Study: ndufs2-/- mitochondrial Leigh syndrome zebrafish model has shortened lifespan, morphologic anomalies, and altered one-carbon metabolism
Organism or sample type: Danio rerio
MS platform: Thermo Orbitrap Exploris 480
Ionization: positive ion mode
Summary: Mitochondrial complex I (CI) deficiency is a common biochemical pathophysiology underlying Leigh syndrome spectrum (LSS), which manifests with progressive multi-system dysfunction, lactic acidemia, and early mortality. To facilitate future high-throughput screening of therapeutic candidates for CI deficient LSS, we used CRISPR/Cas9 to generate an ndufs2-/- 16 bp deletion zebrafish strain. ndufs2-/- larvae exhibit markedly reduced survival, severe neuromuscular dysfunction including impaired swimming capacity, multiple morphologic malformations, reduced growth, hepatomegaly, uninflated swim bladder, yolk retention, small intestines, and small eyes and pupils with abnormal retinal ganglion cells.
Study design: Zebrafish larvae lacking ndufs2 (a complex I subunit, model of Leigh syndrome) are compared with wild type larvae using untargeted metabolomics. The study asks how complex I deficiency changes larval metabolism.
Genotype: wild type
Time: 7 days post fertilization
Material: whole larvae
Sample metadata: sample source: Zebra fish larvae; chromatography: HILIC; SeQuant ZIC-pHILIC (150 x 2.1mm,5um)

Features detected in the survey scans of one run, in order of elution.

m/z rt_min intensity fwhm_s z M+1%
268.133 7.19 3.6e5 21 - -
166.108 7.19 3.0e5 21 - -
385.130 7.19 2.3e5 9 - -
244.075 7.19 2.3e5 9 - -
479.765 7.19 2.2e5 14 3 59
312.142 7.19 2.1e5 10 - -
502.786 7.19 2.0e5 14 2 42
330.001 7.19 2.0e5 16 - -
254.093 7.19 1.9e5 11 - -
270.149 7.19 1.9e5 26 - -
256.093 7.19 1.8e5 9 - -
270.120 7.19 1.8e5 10 - -
808.148 7.19 1.7e5 10 - -
461.130 7.19 1.5e5 9 - -
357.152 7.19 1.5e5 9 - -
402.247 7.19 1.4e5 14 - -
208.118 7.19 1.2e5 17 - -
867.816 7.19 1.1e5 16 - -
503.295 7.19 1.1e5 20 - -
610.313 7.19 1.1e5 7 - -
263.062 7.19 1.0e5 7 - -
631.342 7.19 9.3e4 6 - -
264.108 7.19 8.4e4 6 - -
441.156 7.22 8.8e5 9 1 19
200.049 7.22 6.2e5 19 - -
246.182 7.22 5.6e5 10 - -
695.361 7.22 4.5e5 13 2 71
317.219 7.22 4.0e5 21 - -
298.097 7.22 3.6e5 9 - -
406.213 7.22 3.1e5 11 - -
174.088 7.22 2.7e5 10 - -
210.134 7.22 2.5e5 17 - -
162.043 7.22 2.2e5 10 - -
404.251 7.22 2.2e5 19 - -
230.103 7.22 1.9e5 9 - -
361.220 7.22 1.8e5 7 - -
275.135 7.22 1.6e5 6 - -
147.023 7.22 1.6e5 9 - -
345.189 7.22 1.5e5 9 - -
263.074 7.22 1.4e5 13 - -
